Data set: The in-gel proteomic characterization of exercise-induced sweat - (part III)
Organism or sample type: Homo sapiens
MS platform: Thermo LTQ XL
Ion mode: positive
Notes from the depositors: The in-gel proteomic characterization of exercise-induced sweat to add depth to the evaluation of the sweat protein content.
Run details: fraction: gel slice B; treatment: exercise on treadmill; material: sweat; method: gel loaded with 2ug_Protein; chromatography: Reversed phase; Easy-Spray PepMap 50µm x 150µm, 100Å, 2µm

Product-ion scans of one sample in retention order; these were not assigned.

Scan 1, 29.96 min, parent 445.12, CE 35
peak 341.01 / 0.232
peak 358.52 / 0.031
peak 401.00 / 0.032
peak 408.63 / 0.065
peak 414.82 / 0.020
peak 426.21 / 0.077
peak 427.05 / 0.221
peak 428.99 / 1.000
peak 435.94 / 0.033

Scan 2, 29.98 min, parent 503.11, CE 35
peak 221.04 / 0.077
peak 264.98 / 0.033
peak 281.07 / 1.000
peak 298.25 / 0.056
peak 299.03 / 0.021
peak 341.10 / 0.132
peak 358.93 / 0.027
peak 415.02 / 0.318
peak 457.03 / 0.038
peak 458.19 / 0.028
peak 466.45 / 0.030
peak 484.27 / 0.069
peak 485.09 / 0.162
peak 502.77 / 0.027

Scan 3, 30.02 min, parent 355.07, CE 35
peak 267.01 / 1.000
peak 284.96 / 0.144
peak 337.00 / 0.035
peak 339.19 / 0.040

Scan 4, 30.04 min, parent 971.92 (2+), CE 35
peak 757.72 / 0.485
peak 786.14 / 1.000
peak 827.65 / 0.177
peak 836.43 / 0.510
peak 837.04 / 0.405
peak 911.38 / 0.461
peak 945.78 / 0.177
peak 953.98 / 0.221
peak 954.72 / 0.188
peak 998.43 / 0.607
peak 999.45 / 0.232
peak 1111.53 / 0.289
peak 1212.56 / 0.499
peak 1213.48 / 0.204

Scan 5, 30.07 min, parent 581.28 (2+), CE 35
peak 286.10 / 0.188
peak 390.38 / 0.185
peak 488.34 / 0.302
peak 519.33 / 0.263
peak 521.33 / 0.179
peak 554.68 / 0.200
peak 562.25 / 0.179
peak 562.85 / 0.322
peak 563.63 / 0.329
peak 571.66 / 0.204
peak 572.45 / 0.197
peak 747.54 / 0.249
peak 772.37 / 0.181
peak 876.48 / 1.000

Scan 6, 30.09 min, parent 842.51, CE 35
peak 422.06 / 0.132
peak 436.14 / 0.291
peak 440.20 / 0.188
peak 454.26 / 0.211
peak 535.16 / 0.217
peak 553.43 / 0.212
peak 571.33 / 0.146
peak 743.47 / 0.166
peak 769.85 / 0.136
peak 798.67 / 0.394
peak 807.91 / 0.184
peak 823.53 / 0.166
peak 824.81 / 1.000
peak 828.00 / 0.158

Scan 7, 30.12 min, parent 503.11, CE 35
peak 221.18 / 0.072
peak 265.07 / 0.031
peak 281.06 / 1.000
peak 298.39 / 0.048
peak 299.07 / 0.030
peak 340.98 / 0.094
peak 415.07 / 0.270
peak 457.03 / 0.046
peak 462.34 / 0.034
peak 484.31 / 0.104
peak 485.07 / 0.208
peak 490.97 / 0.033
peak 493.71 / 0.029
peak 494.36 / 0.029

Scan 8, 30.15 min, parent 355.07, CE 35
peak 266.97 / 1.000
peak 284.92 / 0.147
peak 337.04 / 0.028
peak 339.12 / 0.037

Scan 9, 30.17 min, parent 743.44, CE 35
peak 255.19 / 0.136
peak 272.16 / 0.097
peak 320.21 / 0.118
peak 337.06 / 0.073
peak 436.20 / 0.124
peak 454.42 / 0.060
peak 472.28 / 0.066
peak 654.43 / 0.045
peak 698.88 / 0.045
peak 699.59 / 0.308
peak 707.46 / 0.047
peak 713.74 / 0.051
peak 725.46 / 1.000
peak 726.54 / 0.094

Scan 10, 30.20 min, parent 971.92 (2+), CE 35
peak 757.42 / 0.659
peak 767.29 / 0.155
peak 785.89 / 0.813
peak 827.35 / 0.159
peak 836.41 / 0.883
peak 854.37 / 0.200
peak 911.58 / 0.604
peak 927.34 / 0.281
peak 953.51 / 0.306
peak 954.11 / 0.362
peak 998.53 / 1.000
peak 1111.62 / 0.343
peak 1212.65 / 0.633
peak 1513.83 / 0.180

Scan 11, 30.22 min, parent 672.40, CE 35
peak 255.13 / 0.264
peak 272.23 / 0.122
peak 593.50 / 0.096
peak 599.93 / 0.102
peak 610.53 / 0.125
peak 619.20 / 0.086
peak 628.49 / 1.000
peak 636.30 / 0.091
peak 642.39 / 0.189
peak 651.33 / 0.078
peak 653.85 / 0.216
peak 654.46 / 0.456
peak 655.53 / 0.217
peak 663.15 / 0.087

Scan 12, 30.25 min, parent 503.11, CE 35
peak 221.08 / 0.095
peak 265.07 / 0.030
peak 281.03 / 1.000
peak 298.38 / 0.078
peak 341.17 / 0.112
peak 388.65 / 0.025
peak 389.40 / 0.026
peak 414.97 / 0.243
peak 457.19 / 0.028
peak 458.00 / 0.027
peak 459.06 / 0.037
peak 484.47 / 0.180
peak 485.15 / 0.119
peak 493.21 / 0.050

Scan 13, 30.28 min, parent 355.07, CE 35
peak 266.94 / 1.000
peak 284.91 / 0.142
peak 336.99 / 0.042
peak 339.18 / 0.046

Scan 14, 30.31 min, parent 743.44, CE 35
peak 255.23 / 0.195
peak 272.23 / 0.108
peak 320.12 / 0.147
peak 337.07 / 0.100
peak 385.34 / 0.073
peak 436.45 / 0.101
peak 454.21 / 0.119
peak 599.91 / 0.153
peak 681.41 / 0.102
peak 699.64 / 0.622
peak 713.67 / 0.073
peak 724.78 / 0.123
peak 725.55 / 1.000
peak 726.55 / 0.133

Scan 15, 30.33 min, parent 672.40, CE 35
peak 255.28 / 0.411
peak 272.18 / 0.157
peak 471.99 / 0.088
peak 593.24 / 0.135
peak 628.00 / 0.135
peak 628.61 / 1.000
peak 637.60 / 0.098
peak 642.51 / 0.092
peak 649.91 / 0.113
peak 650.87 / 0.087
peak 654.07 / 0.253
peak 654.69 / 0.542
peak 655.49 / 0.200
peak 662.94 / 0.124

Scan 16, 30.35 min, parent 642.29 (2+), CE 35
peak 450.30 / 0.239
peak 551.38 / 0.779
peak 552.29 / 0.350
peak 619.93 / 0.202
peak 623.59 / 0.651
peak 624.31 / 0.805
peak 625.11 / 0.410
peak 631.40 / 0.187
peak 632.65 / 0.212
peak 633.45 / 0.335
peak 714.61 / 0.366
peak 715.47 / 0.241
peak 771.36 / 1.000
peak 934.58 / 0.363

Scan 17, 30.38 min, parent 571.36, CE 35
peak 175.12 / 0.075
peak 255.11 / 0.364
peak 272.12 / 0.148
peak 354.25 / 0.114
peak 385.42 / 0.080
peak 464.24 / 0.080
peak 535.18 / 0.091
peak 541.02 / 0.077
peak 549.68 / 0.119
peak 551.07 / 0.133
peak 552.35 / 0.192
peak 553.22 / 1.000
peak 554.29 / 0.342
peak 562.28 / 0.208

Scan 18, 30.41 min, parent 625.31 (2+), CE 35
peak 474.12 / 0.255
peak 489.34 / 0.329
peak 537.33 / 0.389
peak 546.38 / 0.178
peak 557.36 / 0.214
peak 575.22 / 0.204
peak 607.23 / 0.514
peak 607.95 / 0.196
peak 616.24 / 0.822
peak 675.44 / 0.737
peak 776.43 / 1.000
peak 889.51 / 0.333
peak 1004.53 / 0.230
peak 1091.60 / 0.368

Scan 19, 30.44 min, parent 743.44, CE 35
peak 254.29 / 0.076
peak 255.29 / 0.196
peak 272.26 / 0.153
peak 320.19 / 0.225
peak 337.12 / 0.124
peak 368.10 / 0.077
peak 436.21 / 0.201
peak 454.29 / 0.082
peak 472.16 / 0.077
peak 699.54 / 0.496
peak 713.62 / 0.168
peak 724.97 / 0.414
peak 725.58 / 1.000
peak 726.62 / 0.190

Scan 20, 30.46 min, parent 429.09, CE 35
peak 319.02 / 0.057
peak 341.13 / 1.000
peak 358.60 / 0.086
peak 411.06 / 0.073
peak 419.97 / 0.049

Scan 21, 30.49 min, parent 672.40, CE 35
peak 255.14 / 0.267
peak 272.15 / 0.144
peak 593.57 / 0.076
peak 599.48 / 0.128
peak 610.43 / 0.074
peak 624.36 / 0.083
peak 628.50 / 1.000
peak 650.05 / 0.184
peak 651.03 / 0.117
peak 653.80 / 0.177
peak 654.46 / 0.496
peak 655.49 / 0.153
peak 660.20 / 0.130
peak 662.99 / 0.172

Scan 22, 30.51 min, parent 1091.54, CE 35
peak 454.35 / 0.162
peak 653.12 / 0.165
peak 675.08 / 0.272
peak 796.38 / 0.149
peak 889.56 / 1.000
peak 910.23 / 0.238
peak 927.38 / 0.334
peak 1010.71 / 0.146
peak 1020.18 / 0.154
peak 1027.39 / 0.159
peak 1028.88 / 0.143
peak 1047.58 / 0.256
peak 1072.40 / 0.201
peak 1073.79 / 0.354

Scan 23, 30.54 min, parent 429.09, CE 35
peak 319.04 / 0.050
peak 341.00 / 1.000
peak 358.09 / 0.029
peak 358.80 / 0.080
peak 410.41 / 0.036
peak 411.05 / 0.067

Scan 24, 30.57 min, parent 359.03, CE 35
peak 175.06 / 0.051
peak 268.09 / 0.065
peak 269.04 / 0.138
peak 270.01 / 0.213
peak 271.00 / 0.059
peak 286.58 / 0.035
peak 287.90 / 0.057
peak 313.23 / 0.040
peak 314.88 / 0.034
peak 323.16 / 0.043
peak 327.14 / 0.058
peak 340.98 / 1.000
peak 342.17 / 0.054
peak 358.81 / 0.038

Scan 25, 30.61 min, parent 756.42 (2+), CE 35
peak 594.21 / 0.369
peak 663.12 / 0.222
peak 702.39 / 0.208
peak 707.30 / 0.506
peak 719.77 / 0.187
peak 735.77 / 0.257
peak 738.16 / 0.768
peak 738.97 / 0.421
peak 873.13 / 0.406
peak 900.54 / 1.000
peak 983.65 / 0.189
peak 1001.63 / 0.323
peak 1088.69 / 0.872
peak 1187.66 / 0.291

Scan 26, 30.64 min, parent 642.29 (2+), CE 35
peak 450.30 / 0.522
peak 459.31 / 0.203
peak 551.39 / 0.746
peak 552.32 / 0.345
peak 595.75 / 0.224
peak 606.31 / 0.239
peak 624.23 / 1.000
peak 625.20 / 0.377
peak 626.99 / 0.298
peak 632.99 / 0.207
peak 633.70 / 0.413
peak 714.49 / 0.326
peak 771.53 / 0.921
peak 934.55 / 0.380

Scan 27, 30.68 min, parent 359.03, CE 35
peak 187.10 / 0.048
peak 268.07 / 0.034
peak 269.00 / 0.116
peak 270.07 / 0.183
peak 271.13 / 0.077
peak 286.99 / 0.026
peak 287.97 / 0.036
peak 313.11 / 0.029
peak 315.07 / 0.029
peak 323.10 / 0.043
peak 326.87 / 0.097
peak 341.00 / 1.000
peak 342.01 / 0.078
peak 359.05 / 0.039

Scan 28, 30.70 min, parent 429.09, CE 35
peak 318.95 / 0.063
peak 341.04 / 1.000
peak 358.45 / 0.103
peak 410.28 / 0.028
peak 411.02 / 0.053
peak 419.75 / 0.035

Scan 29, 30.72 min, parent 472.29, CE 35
peak 158.09 / 0.117
peak 175.11 / 0.349
peak 212.10 / 0.149
peak 254.69 / 0.549
peak 255.33 / 1.000
peak 272.20 / 0.573
peak 280.15 / 0.086
peak 396.26 / 0.080
peak 428.11 / 0.097
peak 436.05 / 0.129
peak 442.24 / 0.287
peak 454.08 / 0.918
peak 455.19 / 0.361
peak 462.97 / 0.117

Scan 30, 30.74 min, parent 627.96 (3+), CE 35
peak 475.09 / 0.472
peak 505.27 / 0.541
peak 552.70 / 0.725
peak 553.39 / 0.330
peak 606.87 / 0.305
peak 609.44 / 0.443
peak 610.24 / 0.746
peak 615.14 / 0.307
peak 616.17 / 0.501
peak 618.44 / 0.743
peak 689.57 / 0.422
peak 746.94 / 0.417
peak 778.43 / 1.000
peak 779.53 / 0.306

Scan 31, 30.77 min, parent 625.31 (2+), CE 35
peak 474.30 / 0.279
peak 489.21 / 0.230
peak 537.37 / 0.581
peak 546.48 / 0.237
peak 557.57 / 0.190
peak 575.35 / 0.238
peak 606.43 / 0.389
peak 607.26 / 0.706
peak 616.41 / 0.939
peak 675.47 / 0.714
peak 776.41 / 1.000
peak 889.38 / 0.315
peak 1004.48 / 0.151
peak 1091.60 / 0.331

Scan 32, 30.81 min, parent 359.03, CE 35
peak 175.05 / 0.067
peak 269.05 / 0.093
peak 270.00 / 0.150
peak 271.05 / 0.075
peak 286.93 / 0.040
peak 311.23 / 0.040
peak 314.93 / 0.043
peak 317.90 / 0.036
peak 323.02 / 0.059
peak 326.91 / 0.092
peak 331.26 / 0.039
peak 340.97 / 1.000
peak 342.02 / 0.074
peak 358.67 / 0.047

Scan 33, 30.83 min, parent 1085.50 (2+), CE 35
peak 456.24 / 0.167
peak 551.28 / 0.065
peak 569.34 / 0.065
peak 801.43 / 0.129
peak 802.03 / 0.071
peak 858.06 / 0.241
peak 858.71 / 0.047
peak 982.39 / 0.045
peak 1067.68 / 0.056
peak 1583.70 / 0.045
peak 1601.77 / 1.000
peak 1602.76 / 0.674
peak 1715.10 / 0.135
peak 1715.95 / 0.047

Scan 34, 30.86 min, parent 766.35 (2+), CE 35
peak 423.27 / 0.216
peak 583.37 / 0.619
peak 633.93 / 0.173
peak 654.38 / 0.732
peak 712.01 / 0.360
peak 747.64 / 0.178
peak 748.43 / 0.544
peak 749.27 / 0.223
peak 783.42 / 0.745
peak 896.54 / 1.000
peak 949.60 / 0.217
peak 1009.62 / 0.334
peak 1096.63 / 0.275
peak 1284.70 / 0.163

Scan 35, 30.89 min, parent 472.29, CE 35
peak 158.05 / 0.079
peak 175.12 / 0.178
peak 212.11 / 0.123
peak 255.05 / 1.000
peak 272.18 / 0.374
peak 280.20 / 0.074
peak 385.43 / 0.094
peak 425.84 / 0.097
peak 436.07 / 0.086
peak 442.32 / 0.166
peak 453.54 / 0.176
peak 454.24 / 0.461
peak 455.15 / 0.194
peak 460.49 / 0.076

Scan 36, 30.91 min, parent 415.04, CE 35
peak 326.07 / 0.025
peak 327.04 / 1.000
peak 344.14 / 0.036
peak 344.75 / 0.087
peak 368.88 / 0.022
peak 396.33 / 0.051
peak 397.03 / 0.110
peak 399.12 / 0.061

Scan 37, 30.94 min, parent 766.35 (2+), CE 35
peak 423.32 / 0.207
peak 583.30 / 0.491
peak 653.99 / 0.237
peak 654.60 / 0.855
peak 711.98 / 0.531
peak 748.46 / 0.896
peak 749.58 / 0.223
peak 754.56 / 0.194
peak 783.43 / 0.886
peak 878.58 / 0.211
peak 896.56 / 1.000
peak 949.52 / 0.275
peak 1009.62 / 0.406
peak 1096.57 / 0.279

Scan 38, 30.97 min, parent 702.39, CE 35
peak 245.11 / 0.164
peak 299.12 / 0.232
peak 341.59 / 0.128
peak 342.30 / 0.940
peak 344.25 / 0.175
peak 359.27 / 0.286
peak 439.29 / 0.263
peak 668.62 / 0.130
peak 672.55 / 0.160
peak 681.28 / 0.135
peak 683.69 / 0.525
peak 684.50 / 0.920
peak 685.47 / 1.000
peak 689.87 / 0.136

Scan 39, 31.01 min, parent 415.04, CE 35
peak 326.91 / 1.000
peak 344.70 / 0.126
peak 373.74 / 0.029
peak 378.91 / 0.025
peak 396.23 / 0.054
peak 397.12 / 0.151
peak 399.10 / 0.031

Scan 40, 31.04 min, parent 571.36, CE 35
peak 212.21 / 0.109
peak 255.19 / 0.174
peak 272.18 / 0.090
peak 385.47 / 0.085
peak 511.25 / 0.094
peak 512.26 / 0.100
peak 534.84 / 0.094
peak 535.87 / 0.135
peak 540.25 / 0.091
peak 541.54 / 0.133
peak 553.23 / 1.000
peak 554.32 / 0.258
peak 556.12 / 0.088
peak 562.23 / 0.190

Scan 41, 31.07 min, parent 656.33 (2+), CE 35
peak 383.13 / 0.131
peak 514.25 / 0.168
peak 540.69 / 0.127
peak 549.48 / 0.543
peak 617.01 / 0.109
peak 635.39 / 0.319
peak 637.80 / 0.227
peak 638.69 / 0.232
peak 647.27 / 0.171
peak 798.43 / 1.000
peak 799.46 / 0.112
peak 911.60 / 0.357
peak 1097.62 / 0.281
peak 1098.60 / 0.128

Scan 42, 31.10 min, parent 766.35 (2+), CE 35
peak 423.16 / 0.326
peak 549.29 / 0.311
peak 583.40 / 0.845
peak 633.95 / 0.424
peak 654.33 / 0.772
peak 711.76 / 0.417
peak 747.74 / 0.488
peak 748.42 / 0.823
peak 749.19 / 0.465
peak 783.46 / 1.000
peak 896.57 / 0.940
peak 949.57 / 0.729
peak 1009.69 / 0.458
peak 1096.67 / 0.379

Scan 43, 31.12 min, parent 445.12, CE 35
peak 341.13 / 0.161
peak 399.02 / 0.030
peak 401.12 / 0.030
peak 423.09 / 0.028
peak 426.41 / 0.033
peak 427.12 / 0.176
peak 428.99 / 1.000
peak 435.46 / 0.028
peak 436.49 / 0.028

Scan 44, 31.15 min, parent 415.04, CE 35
peak 327.00 / 1.000
peak 344.71 / 0.115
peak 396.29 / 0.061
peak 397.09 / 0.141
peak 399.11 / 0.051

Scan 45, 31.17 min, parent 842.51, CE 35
peak 272.23 / 0.164
peak 385.20 / 0.142
peak 426.02 / 0.107
peak 436.11 / 0.259
peak 454.32 / 0.134
peak 535.36 / 0.252
peak 553.41 / 0.122
peak 570.89 / 0.100
peak 798.55 / 0.911
peak 800.69 / 0.111
peak 812.47 / 0.110
peak 823.82 / 0.394
peak 824.66 / 1.000
peak 825.56 / 0.138

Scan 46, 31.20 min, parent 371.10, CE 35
peak 128.96 / 0.023
peak 147.06 / 0.025
peak 259.05 / 0.028
peak 281.07 / 0.022
peak 282.12 / 0.032
peak 283.13 / 0.038
peak 330.06 / 0.037
peak 351.57 / 0.022
peak 352.92 / 0.187
peak 355.10 / 1.000

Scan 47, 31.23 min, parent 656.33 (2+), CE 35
peak 401.26 / 0.130
peak 486.41 / 0.118
peak 514.33 / 0.178
peak 540.39 / 0.141
peak 549.40 / 0.597
peak 635.37 / 0.294
peak 636.31 / 0.113
peak 638.01 / 0.680
peak 639.08 / 0.170
peak 646.35 / 0.129
peak 798.38 / 1.000
peak 799.31 / 0.194
peak 911.57 / 0.230
peak 1097.61 / 0.523

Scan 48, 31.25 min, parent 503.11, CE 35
peak 221.09 / 0.071
peak 265.02 / 0.052
peak 281.05 / 1.000
peak 298.11 / 0.040
peak 298.82 / 0.065
peak 341.12 / 0.117
peak 415.06 / 0.286
peak 473.93 / 0.034
peak 484.17 / 0.034
peak 484.80 / 0.222
peak 485.52 / 0.053
peak 486.35 / 0.034
peak 493.68 / 0.060
peak 494.46 / 0.034

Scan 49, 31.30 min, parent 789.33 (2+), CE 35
peak 388.23 / 0.729
peak 459.31 / 0.224
peak 539.13 / 0.188
peak 619.38 / 0.141
peak 676.45 / 0.555
peak 686.19 / 0.214
peak 771.08 / 0.191
peak 805.41 / 0.213
peak 892.54 / 1.000
peak 1039.52 / 0.491
peak 1119.38 / 0.198
peak 1172.50 / 0.294
peak 1186.42 / 0.171
peak 1190.28 / 0.750

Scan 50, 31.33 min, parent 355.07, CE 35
peak 267.01 / 1.000
peak 269.01 / 0.021
peak 284.84 / 0.146
peak 337.01 / 0.043
peak 339.07 / 0.050

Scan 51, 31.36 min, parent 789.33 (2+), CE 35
peak 388.26 / 0.751
peak 676.36 / 0.637
peak 685.86 / 0.169
peak 686.50 / 0.188
peak 771.08 / 0.516
peak 772.06 / 0.226
peak 805.38 / 0.164
peak 892.39 / 1.000
peak 893.31 / 0.174
peak 902.49 / 0.158
peak 1039.41 / 0.634
peak 1172.39 / 0.298
peak 1186.57 / 0.160
peak 1190.63 / 0.693

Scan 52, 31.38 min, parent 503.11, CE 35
peak 221.12 / 0.079
peak 281.07 / 1.000
peak 298.21 / 0.038
peak 298.96 / 0.035
peak 341.11 / 0.100
peak 415.22 / 0.198
peak 444.05 / 0.027
peak 456.85 / 0.028
peak 459.21 / 0.036
peak 466.96 / 0.032
peak 484.60 / 0.191
peak 485.47 / 0.105
peak 492.40 / 0.025
peak 493.88 / 0.031

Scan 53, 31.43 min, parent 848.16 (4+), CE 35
peak 778.06 / 0.307
peak 812.62 / 0.136
peak 816.46 / 0.133
peak 829.85 / 0.127
peak 830.65 / 0.147
peak 833.26 / 0.121
peak 923.88 / 0.310
peak 937.66 / 0.117
peak 943.11 / 0.467
peak 954.69 / 0.123
peak 970.88 / 0.186
peak 976.92 / 1.000
peak 1009.87 / 0.678
peak 1043.09 / 0.729

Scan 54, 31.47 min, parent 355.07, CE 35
peak 267.02 / 1.000
peak 268.83 / 0.021
peak 284.41 / 0.021
peak 285.05 / 0.118
peak 336.98 / 0.034
peak 339.02 / 0.043

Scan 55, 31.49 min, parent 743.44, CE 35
peak 255.19 / 0.287
peak 272.36 / 0.175
peak 320.17 / 0.204
peak 337.17 / 0.180
peak 385.28 / 0.087
peak 436.31 / 0.164
peak 454.16 / 0.170
peak 664.44 / 0.089
peak 699.60 / 0.687
peak 707.15 / 0.140
peak 713.30 / 0.179
peak 724.92 / 0.360
peak 725.64 / 1.000
peak 726.63 / 0.211

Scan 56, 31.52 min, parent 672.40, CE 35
peak 255.26 / 0.306
peak 272.08 / 0.131
peak 385.29 / 0.068
peak 593.58 / 0.062
peak 610.06 / 0.065
peak 612.72 / 0.062
peak 628.48 / 1.000
peak 649.76 / 0.073
peak 650.64 / 0.070
peak 653.46 / 0.122
peak 654.37 / 0.431
peak 655.32 / 0.247
peak 661.52 / 0.062
peak 663.08 / 0.095

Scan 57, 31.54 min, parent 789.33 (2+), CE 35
peak 388.28 / 0.896
peak 459.26 / 0.246
peak 539.24 / 0.228
peak 676.54 / 0.534
peak 686.27 / 0.330
peak 770.90 / 0.514
peak 771.57 / 0.553
peak 772.26 / 0.222
peak 892.34 / 1.000
peak 1039.58 / 0.949
peak 1119.30 / 0.248
peak 1172.45 / 0.319
peak 1186.63 / 0.325
peak 1190.35 / 0.945

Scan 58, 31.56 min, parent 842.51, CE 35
peak 421.54 / 0.134
peak 436.19 / 0.527
peak 472.46 / 0.139
peak 535.39 / 0.191
peak 571.30 / 0.142
peak 733.33 / 0.205
peak 798.67 / 0.581
peak 807.47 / 0.153
peak 808.27 / 0.174
peak 812.53 / 0.246
peak 819.54 / 0.129
peak 824.48 / 1.000
peak 825.45 / 0.303
peak 827.04 / 0.139

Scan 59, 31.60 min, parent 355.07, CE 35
peak 266.97 / 1.000
peak 285.01 / 0.139
peak 336.99 / 0.045
peak 339.21 / 0.031

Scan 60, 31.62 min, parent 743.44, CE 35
peak 255.14 / 0.244
peak 272.24 / 0.090
peak 320.19 / 0.168
peak 337.08 / 0.086
peak 436.22 / 0.148
peak 454.28 / 0.106
peak 472.17 / 0.138
peak 664.33 / 0.083
peak 699.60 / 0.420
peak 707.13 / 0.062
peak 707.86 / 0.071
peak 713.60 / 0.055
peak 725.42 / 1.000
peak 726.51 / 0.120
